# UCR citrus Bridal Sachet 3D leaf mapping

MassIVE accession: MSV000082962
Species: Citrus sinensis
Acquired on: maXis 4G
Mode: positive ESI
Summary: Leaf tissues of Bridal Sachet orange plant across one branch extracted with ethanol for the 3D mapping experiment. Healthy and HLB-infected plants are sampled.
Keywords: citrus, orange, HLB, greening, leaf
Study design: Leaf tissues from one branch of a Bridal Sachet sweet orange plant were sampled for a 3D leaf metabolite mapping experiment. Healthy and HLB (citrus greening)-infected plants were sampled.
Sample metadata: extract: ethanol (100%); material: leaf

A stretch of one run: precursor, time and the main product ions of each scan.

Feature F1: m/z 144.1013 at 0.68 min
m/e | rel. int. (%)
84.954 | 9
113.033 | 13
114.026 | 13
134.957 | 7
144.103 | 100

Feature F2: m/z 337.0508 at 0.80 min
m/e | rel. int. (%)
84.080 | 5
105.032 | 8
223.044 | 5
253.011 | 6
253.160 | 7
259.958 | 8
262.879 | 5
306.992 | 6
332.845 | 6
337.051 | 100

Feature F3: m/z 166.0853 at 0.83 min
m/e | rel. int. (%)
98.012 | 11
103.053 | 13
105.033 | 6
120.078 | 100
121.083 | 19
131.051 | 13
149.071 | 8
152.014 | 5
166.089 | 67

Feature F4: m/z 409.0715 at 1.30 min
m/e | rel. int. (%)
120.963 | 19
145.028 | 70
149.058 | 17
174.058 | 16
177.049 | 86
178.060 | 13
199.032 | 28
233.023 | 58
391.161 | 16
409.066 | 100

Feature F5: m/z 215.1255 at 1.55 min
m/e | rel. int. (%)
105.037 | 19
167.091 | 10
177.012 | 5
200.025 | 12
206.987 | 11
215.122 | 100

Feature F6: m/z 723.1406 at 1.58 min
m/e | rel. int. (%)
105.032 | 9
145.030 | 11
177.055 | 59
199.036 | 15
233.029 | 34
337.056 | 49
406.160 | 12
409.071 | 100
410.079 | 19
563.609 | 10

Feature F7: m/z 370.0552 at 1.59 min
m/e | rel. int. (%)
117.032 | 11
145.017 | 11
147.046 | 20
151.042 | 8
174.995 | 12
177.054 | 100
178.058 | 11
179.035 | 10
244.026 | 12
256.089 | 9

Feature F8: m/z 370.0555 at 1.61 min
m/e | rel. int. (%)
129.002 | 7
145.029 | 19
147.038 | 14
161.008 | 7
177.055 | 100
179.005 | 8
249.985 | 8
260.085 | 7
267.013 | 10
268.078 | 7

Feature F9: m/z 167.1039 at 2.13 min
m/e | rel. int. (%)
109.064 | 6
117.092 | 7
137.040 | 8
145.002 | 10
167.106 | 100

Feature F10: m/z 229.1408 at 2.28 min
m/e | rel. int. (%)
99.039 | 7
120.955 | 7
181.953 | 21
183.059 | 15
186.943 | 6
201.088 | 9
213.128 | 6
218.012 | 6
227.113 | 7
229.140 | 100

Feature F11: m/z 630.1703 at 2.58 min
m/e | rel. int. (%)
129.055 | 12
153.015 | 19
177.056 | 12
303.086 | 100
431.136 | 12
449.146 | 14
465.137 | 17
476.111 | 29
611.197 | 14
630.172 | 39

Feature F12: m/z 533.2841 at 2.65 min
m/e | rel. int. (%)
129.059 | 5
145.114 | 4
160.076 | 16
161.076 | 6
164.040 | 4
177.053 | 13
178.089 | 7
207.065 | 20
326.186 | 5
533.283 | 100

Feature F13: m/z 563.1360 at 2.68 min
m/e | rel. int. (%)
117.029 | 4
119.081 | 4
135.049 | 6
145.026 | 34
175.118 | 4
177.054 | 100
178.056 | 14
218.083 | 5
369.085 | 7
561.322 | 5

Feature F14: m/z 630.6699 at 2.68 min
m/e | rel. int. (%)
85.028 | 15
153.017 | 23
177.053 | 27
303.085 | 100
304.088 | 28
377.056 | 17
431.127 | 14
449.144 | 22
465.138 | 23
476.108 | 27

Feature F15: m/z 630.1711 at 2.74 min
m/e | rel. int. (%)
147.064 | 10
153.017 | 11
303.086 | 100
304.088 | 16
431.125 | 12
449.143 | 21
465.137 | 15
476.117 | 21
611.202 | 12
630.166 | 13

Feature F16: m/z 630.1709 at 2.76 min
m/e | rel. int. (%)
147.063 | 15
153.019 | 17
177.053 | 14
303.086 | 100
304.088 | 17
377.054 | 12
449.144 | 21
465.143 | 16
476.121 | 22
630.171 | 33

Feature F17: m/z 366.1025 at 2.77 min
m/e | rel. int. (%)
153.016 | 69
177.051 | 49
203.024 | 33
250.047 | 31
303.088 | 100
304.088 | 44
325.072 | 89
334.078 | 80
343.090 | 91
359.045 | 27

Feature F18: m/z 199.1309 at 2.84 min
m/e | rel. int. (%)
129.039 | 5
156.137 | 7
159.190 | 3
176.968 | 5
183.134 | 6
183.154 | 8
199.131 | 100

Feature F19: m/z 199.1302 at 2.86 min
m/e | rel. int. (%)
125.003 | 7
140.115 | 4
146.957 | 6
158.010 | 9
199.133 | 100

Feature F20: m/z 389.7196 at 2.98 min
m/e | rel. int. (%)
194.133 | 24
215.132 | 16
243.152 | 14
254.165 | 15
340.210 | 26
354.202 | 17
375.731 | 13
376.225 | 19
381.207 | 14
389.717 | 100

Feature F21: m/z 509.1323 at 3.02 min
m/e | rel. int. (%)
97.027 | 20
177.054 | 100
207.068 | 55
219.015 | 18
258.215 | 16
377.051 | 26
389.174 | 15
494.175 | 57
495.186 | 17
509.125 | 78

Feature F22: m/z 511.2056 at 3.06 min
m/e | rel. int. (%)
177.051 | 52
191.080 | 13
245.090 | 17
271.114 | 18
307.126 | 28
389.173 | 14
432.184 | 17
450.187 | 12
494.176 | 100
495.183 | 22

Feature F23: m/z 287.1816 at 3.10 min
m/e | rel. int. (%)
145.027 | 15
177.052 | 30
191.022 | 6
208.071 | 14
216.115 | 6
221.031 | 7
236.079 | 6
246.062 | 6
274.036 | 8
287.182 | 100

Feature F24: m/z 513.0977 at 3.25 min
m/e | rel. int. (%)
84.047 | 16
145.027 | 17
177.056 | 76
223.086 | 15
337.052 | 48
338.050 | 18
406.066 | 13
458.190 | 13
511.319 | 14
513.105 | 100

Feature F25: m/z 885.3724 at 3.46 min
m/e | rel. int. (%)
146.058 | 10
157.095 | 9
167.080 | 5
243.118 | 7
260.091 | 9
261.122 | 7
307.113 | 6
312.144 | 5
330.147 | 13
885.381 | 100

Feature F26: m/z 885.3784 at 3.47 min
m/e | rel. int. (%)
118.064 | 14
146.064 | 14
157.098 | 13
185.094 | 13
217.133 | 11
261.123 | 12
286.155 | 20
330.145 | 16
385.173 | 20
885.378 | 100

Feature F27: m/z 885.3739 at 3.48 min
m/e | rel. int. (%)
146.060 | 5
157.094 | 5
243.124 | 4
260.101 | 5
330.144 | 7
378.183 | 5
385.173 | 5
520.202 | 5
539.211 | 8
885.379 | 100

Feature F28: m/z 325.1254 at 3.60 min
m/e | rel. int. (%)
109.099 | 11
115.064 | 8
129.025 | 8
202.037 | 9
230.081 | 9
273.102 | 9
287.356 | 11
307.192 | 9
323.152 | 17
325.127 | 100

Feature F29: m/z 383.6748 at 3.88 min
m/e | rel. int. (%)
91.051 | 9
178.077 | 9
195.068 | 9
263.011 | 10
266.152 | 9
315.135 | 9
368.661 | 16
374.665 | 46
375.673 | 9
383.674 | 100

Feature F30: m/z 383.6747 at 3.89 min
m/e | rel. int. (%)
152.130 | 4
177.055 | 8
284.140 | 5
304.123 | 7
352.180 | 5
368.674 | 15
369.179 | 5
369.677 | 13
377.116 | 5
383.675 | 100

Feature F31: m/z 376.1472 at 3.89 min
m/e | rel. int. (%)
130.066 | 24
170.058 | 11
189.053 | 6
191.070 | 8
235.082 | 6
240.029 | 6
249.090 | 7
265.056 | 6
362.165 | 8
376.147 | 100

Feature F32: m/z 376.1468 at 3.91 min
m/e | rel. int. (%)
130.064 | 18
131.071 | 3
170.050 | 3
224.086 | 3
231.082 | 5
233.074 | 3
311.101 | 4
349.127 | 3
362.157 | 5
376.148 | 100

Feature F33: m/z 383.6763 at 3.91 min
m/e | rel. int. (%)
130.066 | 10
177.058 | 6
234.127 | 6
242.051 | 6
303.108 | 7
312.139 | 8
374.667 | 21
375.168 | 13
382.147 | 7
383.677 | 100

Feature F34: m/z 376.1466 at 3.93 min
m/e | rel. int. (%)
130.064 | 69
170.061 | 7
186.052 | 6
221.067 | 6
232.075 | 11
240.082 | 6
245.024 | 6
272.815 | 7
353.036 | 10
376.146 | 100

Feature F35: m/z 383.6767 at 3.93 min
m/e | rel. int. (%)
79.052 | 12
116.986 | 15
130.065 | 12
219.042 | 14
236.084 | 13
290.085 | 18
304.142 | 12
359.077 | 14
376.144 | 14
383.675 | 100

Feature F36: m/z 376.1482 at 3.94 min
m/e | rel. int. (%)
130.063 | 25
138.024 | 6
170.057 | 5
207.075 | 5
266.089 | 5
346.017 | 6
368.357 | 6
369.141 | 5
374.173 | 5
376.147 | 100

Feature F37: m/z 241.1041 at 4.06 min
m/e | rel. int. (%)
133.098 | 14
145.026 | 9
149.972 | 9
158.095 | 12
200.004 | 14
215.996 | 13
219.194 | 11
222.117 | 12
231.022 | 10
241.102 | 100

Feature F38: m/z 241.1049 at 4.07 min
m/e | rel. int. (%)
107.083 | 8
171.026 | 8
193.010 | 8
194.981 | 7
195.105 | 13
208.985 | 7
224.114 | 7
224.167 | 7
236.023 | 9
241.104 | 100

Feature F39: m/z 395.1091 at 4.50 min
m/e | rel. int. (%)
151.038 | 8
175.132 | 8
233.184 | 7
296.083 | 7
325.030 | 10
327.029 | 9
371.653 | 8
373.127 | 13
390.955 | 8
395.114 | 100

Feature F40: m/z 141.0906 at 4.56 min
m/e | rel. int. (%)
79.057 | 13
81.067 | 26
109.065 | 52
110.063 | 2
121.053 | 6
127.048 | 7
129.060 | 8
138.056 | 5
141.092 | 100

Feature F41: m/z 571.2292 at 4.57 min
m/e | rel. int. (%)
117.067 | 17
127.036 | 4
159.116 | 40
160.120 | 7
177.128 | 11
267.136 | 4
305.167 | 4
323.176 | 36
324.178 | 5
571.227 | 100

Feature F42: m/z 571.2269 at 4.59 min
m/e | rel. int. (%)
109.026 | 3
117.068 | 10
145.047 | 3
147.053 | 5
159.116 | 20
177.128 | 4
305.164 | 4
323.175 | 17
324.176 | 7
571.228 | 100

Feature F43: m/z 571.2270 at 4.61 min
m/e | rel. int. (%)
117.070 | 5
131.094 | 3
159.120 | 10
177.129 | 4
201.124 | 3
323.170 | 26
324.172 | 6
343.201 | 3
569.294 | 33
571.227 | 100

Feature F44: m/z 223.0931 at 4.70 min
m/e | rel. int. (%)
200.981 | 13
223.094 | 100

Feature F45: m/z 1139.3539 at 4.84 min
m/e | rel. int. (%)
365.063 | 10
380.088 | 4
395.110 | 100
396.112 | 20
397.118 | 3
413.116 | 1
767.232 | 17
768.234 | 7
769.239 | 2

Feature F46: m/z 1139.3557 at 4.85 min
m/e | rel. int. (%)
365.062 | 8
366.064 | 1
380.088 | 3
395.109 | 100
396.113 | 18
397.115 | 3
767.230 | 22
768.234 | 9
769.235 | 2

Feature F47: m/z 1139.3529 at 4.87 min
m/e | rel. int. (%)
365.063 | 5
366.066 | 2
380.082 | 3
395.109 | 100
396.112 | 21
397.116 | 4
413.117 | 1
767.230 | 21
768.236 | 10
769.234 | 2

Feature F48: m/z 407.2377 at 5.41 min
m/e | rel. int. (%)
145.032 | 2
228.927 | 2
239.046 | 2
278.140 | 2
289.113 | 2
297.172 | 2
347.069 | 2
375.100 | 4
405.142 | 5
407.242 | 100

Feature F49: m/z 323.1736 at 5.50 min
m/e | rel. int. (%)
117.071 | 36
123.115 | 23
131.083 | 28
159.118 | 100
200.014 | 21
200.962 | 38
251.068 | 21
267.004 | 26
306.048 | 25
306.666 | 25

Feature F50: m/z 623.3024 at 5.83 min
m/e | rel. int. (%)
87.044 | 3
169.146 | 3
245.943 | 3
279.173 | 4
323.053 | 3
323.146 | 100
324.151 | 16
359.104 | 4
589.523 | 4
621.420 | 15

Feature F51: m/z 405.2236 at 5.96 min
m/e | rel. int. (%)
134.041 | 3
205.122 | 3
312.999 | 3
318.170 | 3
332.053 | 5
357.064 | 3
374.083 | 3
375.066 | 6
390.095 | 4
405.226 | 100

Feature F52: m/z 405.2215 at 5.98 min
m/e | rel. int. (%)
193.125 | 14
225.035 | 13
285.097 | 11
332.054 | 16
347.075 | 17
357.063 | 18
375.043 | 13
375.072 | 67
376.072 | 18
405.223 | 100

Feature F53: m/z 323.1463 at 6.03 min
m/e | rel. int. (%)
239.130 | 11
247.068 | 7
251.084 | 13
323.145 | 100

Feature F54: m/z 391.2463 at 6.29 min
m/e | rel. int. (%)
157.936 | 3
298.084 | 4
321.925 | 4
326.962 | 4
341.070 | 6
343.200 | 3
344.045 | 3
389.120 | 42
389.243 | 3
391.246 | 100

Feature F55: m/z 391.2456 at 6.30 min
m/e | rel. int. (%)
93.026 | 5
173.028 | 6
194.967 | 5
253.944 | 6
356.093 | 6
359.076 | 10
366.989 | 6
389.123 | 35
389.269 | 5
391.244 | 100

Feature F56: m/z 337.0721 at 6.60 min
m/e | rel. int. (%)
221.915 | 6
239.046 | 6
271.007 | 6
276.981 | 6
297.089 | 10
335.265 | 5
335.332 | 7
337.076 | 100

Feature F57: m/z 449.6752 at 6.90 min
m/e | rel. int. (%)
84.043 | 11
124.997 | 12
130.053 | 11
289.125 | 9
399.683 | 9
412.676 | 11
429.285 | 10
434.171 | 9
441.169 | 10
449.674 | 100

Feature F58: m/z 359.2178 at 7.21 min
m/e | rel. int. (%)
89.058 | 10
123.042 | 5
169.102 | 6
175.097 | 7
203.181 | 6
218.150 | 7
228.128 | 5
314.004 | 5
320.910 | 10
359.216 | 100

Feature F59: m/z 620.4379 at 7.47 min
m/e | rel. int. (%)
89.059 | 16
133.084 | 6
177.112 | 9
277.212 | 7
278.218 | 7
297.160 | 7
492.292 | 6
603.405 | 22
604.409 | 12
620.443 | 100

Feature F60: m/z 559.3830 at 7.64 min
m/e | rel. int. (%)
89.058 | 25
121.064 | 18
133.086 | 52
165.087 | 24
177.112 | 32
233.190 | 55
277.216 | 21
321.249 | 16
447.261 | 17
559.389 | 100

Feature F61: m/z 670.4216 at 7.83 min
m/e | rel. int. (%)
156.074 | 3
195.062 | 3
206.952 | 3
215.090 | 3
331.172 | 4
367.005 | 3
435.223 | 3
459.344 | 3
557.285 | 2
670.417 | 100

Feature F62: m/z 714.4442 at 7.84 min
m/e | rel. int. (%)
185.089 | 4
202.076 | 4
213.112 | 3
375.198 | 7
447.260 | 4
479.243 | 5
641.356 | 5
659.676 | 4
710.491 | 9
714.446 | 100

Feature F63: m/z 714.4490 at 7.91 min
m/e | rel. int. (%)
127.036 | 5
234.187 | 4
243.116 | 5
287.138 | 7
375.185 | 4
431.252 | 4
463.254 | 9
698.062 | 4
710.492 | 9
714.446 | 100

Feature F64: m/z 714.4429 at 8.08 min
m/e | rel. int. (%)
315.179 | 4
331.170 | 4
347.170 | 5
375.189 | 3
463.253 | 5
526.304 | 3
595.041 | 4
641.360 | 4
711.504 | 4
714.446 | 100

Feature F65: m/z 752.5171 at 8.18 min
m/e | rel. int. (%)
89.053 | 9
133.088 | 17
147.081 | 12
177.108 | 9
233.191 | 14
277.215 | 20
278.234 | 8
390.969 | 8
484.246 | 7
752.521 | 100

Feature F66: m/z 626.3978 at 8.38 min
m/e | rel. int. (%)
199.097 | 7
215.096 | 4
218.081 | 4
287.151 | 5
303.132 | 5
513.274 | 6
623.256 | 6
623.442 | 5
624.411 | 5
626.392 | 100

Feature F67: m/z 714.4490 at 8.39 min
m/e | rel. int. (%)
201.064 | 4
246.105 | 3
288.152 | 3
303.144 | 3
463.254 | 3
479.239 | 5
655.181 | 3
710.498 | 4
711.517 | 3
714.450 | 100

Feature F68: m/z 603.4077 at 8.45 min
m/e | rel. int. (%)
85.098 | 34
133.085 | 56
165.088 | 43
177.109 | 70
277.213 | 34
321.247 | 36
559.376 | 39
583.440 | 72
600.465 | 100
601.479 | 36

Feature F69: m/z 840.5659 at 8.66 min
m/e | rel. int. (%)
87.043 | 9
89.060 | 12
133.085 | 12
177.003 | 8
233.195 | 11
277.209 | 11
278.242 | 10
537.821 | 10
761.840 | 9
840.561 | 100

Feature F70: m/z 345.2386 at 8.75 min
m/e | rel. int. (%)
195.060 | 8
210.889 | 9
251.089 | 9
275.024 | 6
298.911 | 9
299.895 | 6
301.959 | 11
339.221 | 7
343.195 | 28
345.241 | 100

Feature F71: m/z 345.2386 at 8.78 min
m/e | rel. int. (%)
203.956 | 6
210.964 | 8
238.913 | 6
251.079 | 13
255.135 | 13
290.983 | 9
321.185 | 18
343.196 | 37
345.241 | 100

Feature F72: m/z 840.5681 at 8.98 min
m/e | rel. int. (%)
133.084 | 15
177.113 | 11
277.206 | 10
368.994 | 9
474.199 | 9
509.272 | 13
531.268 | 8
614.508 | 10
823.531 | 16
840.568 | 100

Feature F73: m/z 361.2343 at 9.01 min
m/e | rel. int. (%)
135.118 | 9
151.010 | 10
167.021 | 10
169.047 | 9
181.965 | 15
279.115 | 8
301.100 | 11
325.176 | 8
359.206 | 10
361.231 | 100

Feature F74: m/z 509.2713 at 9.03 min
m/e | rel. int. (%)
145.978 | 11
171.062 | 21
207.055 | 9
285.034 | 8
293.193 | 12
335.191 | 16
490.130 | 10
493.290 | 9
507.275 | 53
509.278 | 100

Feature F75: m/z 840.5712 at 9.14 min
m/e | rel. int. (%)
89.059 | 4
133.081 | 6
175.093 | 5
233.184 | 7
277.212 | 17
407.209 | 5
450.901 | 5
729.394 | 5
823.534 | 8
840.568 | 100

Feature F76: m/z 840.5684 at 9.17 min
m/e | rel. int. (%)
89.057 | 44
133.084 | 47
175.100 | 14
177.110 | 12
233.191 | 33
278.229 | 22
312.218 | 11
701.312 | 11
823.558 | 23
840.566 | 100

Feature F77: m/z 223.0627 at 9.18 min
m/e | rel. int. (%)
155.973 | 68
182.929 | 57
190.999 | 51
206.992 | 46
207.032 | 100

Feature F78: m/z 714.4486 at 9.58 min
m/e | rel. int. (%)
77.038 | 3
147.078 | 3
155.066 | 3
185.062 | 3
243.122 | 4
375.189 | 4
708.409 | 4
710.500 | 8
711.497 | 4
714.446 | 100

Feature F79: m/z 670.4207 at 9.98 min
m/e | rel. int. (%)
89.056 | 5
133.084 | 5
150.065 | 4
183.100 | 7
215.091 | 5
243.135 | 4
561.220 | 6
666.467 | 4
667.463 | 8
670.421 | 100

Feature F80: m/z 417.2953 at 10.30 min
m/e | rel. int. (%)
115.038 | 8
237.995 | 14
276.990 | 8
292.893 | 12
307.175 | 11
348.870 | 10
397.806 | 8
399.155 | 8
400.300 | 8
417.298 | 100

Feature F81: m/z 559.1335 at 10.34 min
m/e | rel. int. (%)
89.054 | 10
121.064 | 13
133.086 | 11
223.062 | 15
225.041 | 13
225.061 | 15
287.005 | 11
373.096 | 23
447.251 | 12
559.130 | 100

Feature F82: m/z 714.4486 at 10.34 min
m/e | rel. int. (%)
119.072 | 4
207.105 | 4
218.075 | 4
263.101 | 4
479.232 | 3
590.089 | 3
641.346 | 3
710.481 | 5
711.487 | 7
714.451 | 100

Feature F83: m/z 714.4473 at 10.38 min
m/e | rel. int. (%)
229.103 | 3
273.132 | 4
315.175 | 3
391.195 | 7
463.244 | 4
479.245 | 5
604.528 | 3
693.465 | 3
711.497 | 8
714.445 | 100

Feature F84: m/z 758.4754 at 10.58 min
m/e | rel. int. (%)
89.056 | 5
271.147 | 5
391.180 | 3
420.243 | 4
479.243 | 4
645.397 | 3
685.371 | 4
737.496 | 6
754.522 | 11
758.480 | 100

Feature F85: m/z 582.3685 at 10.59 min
m/e | rel. int. (%)
185.077 | 3
232.092 | 3
347.166 | 3
352.800 | 3
469.241 | 2
470.248 | 2
509.267 | 2
579.384 | 2
579.418 | 6
582.370 | 100

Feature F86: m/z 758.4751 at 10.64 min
m/e | rel. int. (%)
199.094 | 4
229.099 | 3
243.120 | 4
391.198 | 3
420.234 | 4
685.372 | 7
754.528 | 8
755.523 | 9
756.327 | 3
758.477 | 100

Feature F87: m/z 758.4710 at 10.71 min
m/e | rel. int. (%)
223.098 | 2
331.174 | 3
419.209 | 4
435.219 | 5
522.781 | 3
524.283 | 2
559.241 | 3
685.374 | 3
754.518 | 11
758.471 | 100

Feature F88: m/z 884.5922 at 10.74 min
m/e | rel. int. (%)
89.063 | 21
109.065 | 12
133.085 | 33
135.085 | 14
177.100 | 13
224.151 | 14
233.196 | 21
277.213 | 48
867.576 | 13
884.587 | 100

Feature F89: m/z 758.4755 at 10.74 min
m/e | rel. int. (%)
183.103 | 5
199.095 | 8
420.224 | 4
507.279 | 5
625.389 | 4
685.374 | 4
754.508 | 12
755.513 | 12
756.492 | 6
758.474 | 100

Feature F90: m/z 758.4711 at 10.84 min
m/e | rel. int. (%)
155.068 | 3
215.095 | 4
216.096 | 7
262.105 | 4
287.149 | 6
507.284 | 4
523.272 | 3
754.528 | 9
755.537 | 7
758.469 | 100

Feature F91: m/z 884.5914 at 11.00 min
m/e | rel. int. (%)
89.059 | 11
119.059 | 12
123.103 | 7
177.106 | 8
277.188 | 8
277.217 | 20
435.220 | 8
492.293 | 11
821.200 | 8
884.589 | 100

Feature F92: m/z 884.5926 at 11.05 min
m/e | rel. int. (%)
87.043 | 13
119.071 | 9
133.086 | 22
177.111 | 11
233.189 | 22
277.219 | 22
713.428 | 11
713.475 | 8
868.580 | 14
884.593 | 100

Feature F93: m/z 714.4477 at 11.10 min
m/e | rel. int. (%)
141.050 | 4
199.097 | 3
271.150 | 4
287.152 | 4
303.140 | 4
435.237 | 3
693.470 | 3
711.487 | 5
712.506 | 4
714.444 | 100

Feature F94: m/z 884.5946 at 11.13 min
m/e | rel. int. (%)
89.055 | 18
133.085 | 13
147.073 | 8
165.091 | 13
177.125 | 17
233.188 | 28
486.338 | 9
560.371 | 8
867.551 | 9
884.589 | 100

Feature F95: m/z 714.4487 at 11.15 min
m/e | rel. int. (%)
133.085 | 3
171.061 | 4
199.092 | 4
233.190 | 4
287.146 | 5
315.186 | 4
347.173 | 5
710.490 | 5
711.500 | 5
714.445 | 100

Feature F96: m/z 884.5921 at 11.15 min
m/e | rel. int. (%)
121.065 | 9
128.959 | 8
133.085 | 10
150.066 | 7
163.112 | 13
233.186 | 19
277.218 | 10
713.437 | 9
868.582 | 8
884.601 | 100

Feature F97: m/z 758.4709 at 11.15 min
m/e | rel. int. (%)
133.084 | 9
199.094 | 3
232.094 | 3
419.227 | 8
420.229 | 4
463.248 | 3
685.377 | 4
754.514 | 7
756.538 | 5
758.474 | 100

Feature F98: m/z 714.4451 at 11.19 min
m/e | rel. int. (%)
89.060 | 5
127.039 | 5
133.084 | 4
155.066 | 4
171.065 | 4
463.252 | 4
601.316 | 6
710.493 | 6
711.504 | 5
714.446 | 100

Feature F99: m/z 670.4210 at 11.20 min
m/e | rel. int. (%)
232.091 | 3
243.115 | 5
271.153 | 3
287.149 | 3
331.168 | 3
347.169 | 3
363.176 | 4
391.191 | 3
597.336 | 4
670.424 | 100

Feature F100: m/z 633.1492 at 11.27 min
m/e | rel. int. (%)
223.057 | 9
225.058 | 7
285.015 | 6
299.071 | 7
357.064 | 6
371.106 | 10
372.098 | 12
373.100 | 25
447.113 | 7
633.149 | 100
